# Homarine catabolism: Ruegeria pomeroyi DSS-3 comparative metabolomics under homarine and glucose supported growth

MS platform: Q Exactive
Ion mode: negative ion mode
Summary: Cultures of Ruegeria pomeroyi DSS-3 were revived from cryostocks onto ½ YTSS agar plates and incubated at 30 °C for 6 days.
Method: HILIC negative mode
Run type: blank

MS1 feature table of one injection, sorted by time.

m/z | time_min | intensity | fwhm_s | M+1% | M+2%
312.8989 | 11.53 | 1.4e5 | 24 | - | -
98.0235 | 11.53 | 1.4e5 | 54 | - | -
293.8910 | 11.53 | 1.2e5 | 67 | - | -
134.0713 | 11.53 | 5.9e4 | 11 | - | -
94.0285 | 11.53 | 4.6e4 | 11 | - | -
314.8736 | 11.53 | 3.9e4 | 5 | - | -
87.0439 | 11.54 | 1.1e5 | 152 | - | -
313.9309 | 11.54 | 1.1e5 | 30 | - | -
195.9387 | 11.56 | 6.9e4 | 83 | - | -
199.1697 | 11.57 | 5.5e4 | 30 | - | -
157.0112 | 11.57 | 4.8e4 | 11 | - | -
61.0078 | 11.57 | 4.8e4 | 23 | - | -
341.1089 | 11.57 | 4.6e4 | 13 | - | -
171.1381 | 11.59 | 4.2e4 | 23 | - | -
287.9113 | 11.59 | 3.8e4 | 11 | - | -
129.0545 | 11.59 | 3.1e4 | 5 | - | -
140.9850 | 11.61 | 5.3e4 | 69 | - | -
131.0351 | 11.62 | 1.9e5 | 7 | - | -
118.0398 | 11.62 | 1.9e5 | 12 | - | -
173.9609 | 11.62 | 5.1e4 | 17 | - | -
473.2829 | 11.62 | 4.2e4 | 22 | - | -
61.0259 | 11.64 | 6.2e4 | 13 | - | -
96.0554 | 11.65 | 4.8e4 | 17 | - | -
166.9564 | 11.65 | 4.3e4 | 16 | - | -
139.9744 | 11.65 | 3.2e4 | 9 | - | -
65.0132 | 11.67 | 3.1e5 | 5 | - | -
92.0241 | 11.67 | 3.0e5 | 5 | - | -
68.0129 | 11.67 | 3.0e5 | 6 | - | -
82.0397 | 11.67 | 2.6e5 | 4 | - | -
136.0505 | 11.67 | 2.5e5 | 8 | - | -
134.0348 | 11.67 | 2.2e5 | 13 | - | -
65.9972 | 11.67 | 1.9e5 | 7 | - | -
121.0506 | 11.67 | 1.9e5 | 5 | - | -
107.0238 | 11.67 | 1.6e5 | 6 | - | -
111.0552 | 11.67 | 1.6e5 | 15 | - | -
110.0347 | 11.67 | 1.5e5 | 5 | - | -
124.0504 | 11.67 | 1.5e5 | 8 | - | -
133.0508 | 11.67 | 1.5e5 | 6 | - | -
66.0084 | 11.67 | 1.4e5 | 7 | - | -
186.0777 | 11.67 | 1.4e5 | 8 | - | -
125.0345 | 11.67 | 1.1e5 | 4 | - | -
149.0458 | 11.67 | 9.8e4 | 5 | - | -
172.0620 | 11.67 | 8.7e4 | 9 | - | -
173.0823 | 11.67 | 7.9e4 | 26 | - | -
187.0616 | 11.67 | 7.7e4 | 7 | - | -
93.0081 | 11.67 | 7.5e4 | 11 | - | -
100.0391 | 11.67 | 7.2e4 | 21 | - | -
90.0085 | 11.67 | 6.6e4 | 52 | - | -
67.0288 | 11.67 | 5.6e4 | 14 | - | -
108.0554 | 11.67 | 5.3e4 | 28 | - | -
72.0078 | 11.67 | 5.1e4 | 35 | - | -
123.0188 | 11.67 | 4.3e4 | 12 | - | -
159.0666 | 11.69 | 1.7e5 | 10 | - | -
150.0662 | 11.69 | 1.7e5 | 9 | - | -
171.0667 | 11.69 | 1.7e5 | 11 | - | -
130.0399 | 11.69 | 1.6e5 | 12 | - | -
107.0431 | 11.69 | 1.3e5 | 13 | - | -
363.9751 | 11.69 | 6.7e4 | 17 | - | -
227.3312 | 11.69 | 6.7e4 | 104 | - | -
129.0376 | 11.69 | 5.3e4 | 8 | - | -
225.0891 | 11.69 | 4.8e4 | 8 | - | -
116.0340 | 11.69 | 4.8e4 | 11 | - | -
336.8986 | 11.69 | 4.3e4 | 11 | - | -
185.0823 | 11.69 | 3.6e4 | 10 | - | -
152.0456 | 11.69 | 3.6e4 | 6 | - | -
61.0164 | 11.70 | 2.5e5 | 5 | - | -
315.0811 | 11.70 | 8.1e4 | 7 | - | -
359.0446 | 11.70 | 4.2e4 | 8 | - | -
320.0109 | 11.72 | 2.2e5 | 9 | - | -
61.0165 | 11.72 | 1.6e5 | 12 | - | -
181.0134 | 11.72 | 9.9e4 | 15 | - | -
208.0198 | 11.72 | 8.9e4 | 11 | - | -
341.9928 | 11.72 | 8.6e4 | 11 | - | -
104.0340 | 11.72 | 6.1e4 | 13 | - | -
273.9919 | 11.72 | 4.6e4 | 4 | - | -
239.1400 | 11.72 | 4.5e4 | 16 | - | -
107.0369 | 11.72 | 4.3e4 | 8 | - | -
168.0269 | 11.73 | 2.6e5 | 12 | - | -
77.9683 | 11.73 | 1.8e5 | 144 | - | -
137.0233 | 11.73 | 3.4e4 | 5 | - | -
131.0347 | 11.75 | 1.1e5 | 11 | - | -
129.0294 | 11.75 | 4.4e4 | 17 | - | -
397.9884 | 11.76 | 1.3e5 | 10 | - | -
61.0264 | 11.76 | 6.3e4 | 7 | - | -
499.1995 | 11.76 | 5.2e4 | 7 | - | -
337.0630 | 11.76 | 3.5e4 | 6 | - | -
184.0010 | 11.76 | 3.4e4 | 13 | - | -
522.1842 | 11.78 | 5.3e4 | 4 | - | -
152.0456 | 11.81 | 3.7e4 | 6 | - | -
123.3866 | 11.81 | 2.9e4 | 5 | - | -
74.9925 | 11.83 | 4.6e4 | 5 | - | -
149.0459 | 11.83 | 3.3e4 | 6 | - | -
375.1310 | 11.86 | 2.8e5 | 14 | - | -
473.0830 | 11.86 | 6.0e4 | 9 | - | -
413.1160 | 11.86 | 5.1e4 | 9 | - | -
127.0501 | 11.86 | 4.2e4 | 7 | - | -
707.3057 | 11.87 | 6.7e4 | 8 | - | -
415.1411 | 11.87 | 5.3e4 | 9 | - | -
351.1426 | 11.87 | 4.4e4 | 7 | - | -
399.1544 | 11.89 | 1.1e5 | 13 | - | -
491.0929 | 11.89 | 9.2e4 | 8 | - | -
397.1129 | 11.89 | 8.3e4 | 9 | - | -
388.1226 | 11.89 | 7.3e4 | 15 | - | -
156.9540 | 11.89 | 4.1e4 | 8 | - | -
195.9387 | 11.89 | 4.1e4 | 11 | - | -
391.1225 | 11.90 | 1.4e5 | 13 | - | -
159.0292 | 11.90 | 3.5e4 | 14 | - | -
416.1446 | 11.94 | 2.4e5 | 14 | - | -
141.0004 | 11.94 | 8.7e4 | 28 | - | -
221.1541 | 11.94 | 3.3e4 | 7 | - | -
93.0333 | 11.95 | 1.8e5 | 108 | - | -
210.0589 | 11.95 | 1.1e5 | 22 | - | -
184.0066 | 11.95 | 1.0e5 | 20 | - | -
128.0090 | 11.95 | 4.7e4 | 12 | - | -
116.9584 | 11.95 | 4.2e4 | 12 | - | -
344.9979 | 11.97 | 7.7e4 | 9 | - | -
82.9597 | 11.97 | 6.3e4 | 6 | - | -
187.0239 | 11.97 | 3.8e4 | 9 | - | -
175.0616 | 11.98 | 9.9e4 | 7 | - | -
173.0457 | 11.98 | 7.9e4 | 12 | - | -
89.0231 | 11.98 | 6.5e4 | 29 | - | -
341.1089 | 11.98 | 5.7e4 | 21 | - | -
123.0188 | 11.98 | 5.4e4 | 9 | - | -
133.0396 | 11.98 | 5.0e4 | 12 | - | -
65.0132 | 12.00 | 3.1e5 | 4 | - | -
136.0505 | 12.00 | 2.7e5 | 4 | - | -
92.0242 | 12.00 | 2.7e5 | 6 | - | -
82.0397 | 12.00 | 2.4e5 | 5 | - | -
120.0556 | 12.00 | 2.1e5 | 10 | - | -
121.0508 | 12.00 | 2.0e5 | 5 | - | -
122.0348 | 12.00 | 2.0e5 | 4 | - | -
163.0616 | 12.00 | 2.0e5 | 9 | - | -
134.0348 | 12.00 | 1.7e5 | 5 | - | -
110.0347 | 12.00 | 1.7e5 | 6 | - | -
123.0552 | 12.00 | 1.6e5 | 5 | - | -
118.0399 | 12.00 | 1.6e5 | 11 | - | -
171.0667 | 12.00 | 1.6e5 | 10 | - | -
107.0238 | 12.00 | 1.5e5 | 9 | - | -
186.0776 | 12.00 | 1.4e5 | 6 | - | -
159.0666 | 12.00 | 1.4e5 | 10 | - | -
107.0432 | 12.00 | 1.3e5 | 10 | - | -
111.0552 | 12.00 | 1.3e5 | 4 | - | -
138.0662 | 12.00 | 1.3e5 | 32 | - | -
97.0394 | 12.00 | 1.1e5 | 14 | - | -
108.0191 | 12.00 | 1.0e5 | 6 | - | -
114.0184 | 12.00 | 9.9e4 | 18 | - | -
177.0773 | 12.00 | 9.3e4 | 20 | - | -
92.0492 | 12.00 | 9.2e4 | 83 | - | -
172.0619 | 12.00 | 5.4e4 | 10 | - | -
190.0727 | 12.00 | 5.2e4 | 10 | - | -
199.1697 | 12.00 | 4.7e4 | 18 | - | -
383.9870 | 12.00 | 4.5e4 | 6 | - | -
372.8660 | 12.00 | 4.4e4 | 8 | - | -
164.0456 | 12.00 | 4.2e4 | 7 | - | -
63.9994 | 12.01 | 1.0e5 | 100 | - | -
115.0388 | 12.01 | 8.1e4 | 24 | - | -
146.0714 | 12.01 | 5.8e4 | 11 | - | -
115.0056 | 12.01 | 5.4e4 | 31 | - | -
110.9840 | 12.01 | 4.9e4 | 8 | - | -
134.8641 | 12.01 | 4.5e4 | 27 | - | -
80.0105 | 12.03 | 1.2e5 | 62 | - | -
215.0737 | 12.03 | 1.1e5 | 33 | - | -
235.1210 | 12.03 | 6.1e4 | 23 | - | -
78.9656 | 12.05 | 1.5e5 | 42 | - | -
157.0112 | 12.05 | 5.0e4 | 12 | - | -
148.0506 | 12.06 | 2.5e5 | 9 | - | -
66.0085 | 12.06 | 1.7e5 | 11 | - | -
133.0509 | 12.06 | 1.5e5 | 8 | - | -
121.0395 | 12.06 | 1.0e5 | 9 | - | -
144.0556 | 12.06 | 7.4e4 | 10 | - | -
100.0392 | 12.06 | 7.0e4 | 45 | - | -
69.0081 | 12.06 | 6.6e4 | 9 | - | -
67.0288 | 12.06 | 6.6e4 | 10 | - | -
108.0383 | 12.06 | 4.4e4 | 14 | - | -
127.0501 | 12.06 | 4.3e4 | 13 | - | -
131.0352 | 12.08 | 1.7e5 | 12 | - | -
173.0823 | 12.08 | 6.2e4 | 30 | - | -
156.9507 | 12.08 | 5.8e4 | 33 | - | -
61.0162 | 12.09 | 1.8e5 | 16 | - | -
142.0499 | 12.09 | 6.9e4 | 14 | - | -
210.9132 | 12.09 | 6.3e4 | 32 | - | -
176.9284 | 12.09 | 4.7e4 | 14 | - | -
113.0345 | 12.09 | 4.1e4 | 4 | - | -
61.0170 | 12.11 | 2.2e5 | 8 | - | -
132.0291 | 12.11 | 1.7e5 | 15 | - | -
214.0798 | 12.11 | 1.1e5 | 17 | - | -
173.9610 | 12.11 | 6.1e4 | 44 | - | -
156.9541 | 12.13 | 6.9e4 | 38 | - | -
371.8684 | 12.14 | 4.9e4 | 21 | - | -
254.9066 | 12.14 | 4.3e4 | 22 | - | -
61.0363 | 12.16 | 1.1e5 | 16 | - | -
316.8790 | 12.16 | 5.4e4 | 11 | - | -
108.9950 | 12.16 | 4.9e4 | 29 | - | -
147.0288 | 12.17 | 1.8e5 | 36 | - | -
202.0728 | 12.17 | 5.4e4 | 40 | - | -
198.0779 | 12.19 | 9.0e4 | 28 | - | -
150.0298 | 12.19 | 4.4e4 | 17 | - | -
258.9213 | 12.19 | 3.9e4 | 6 | - | -
174.0400 | 12.23 | 6.3e4 | 9 | - | -
227.3321 | 12.23 | 4.9e4 | 5 | - | -
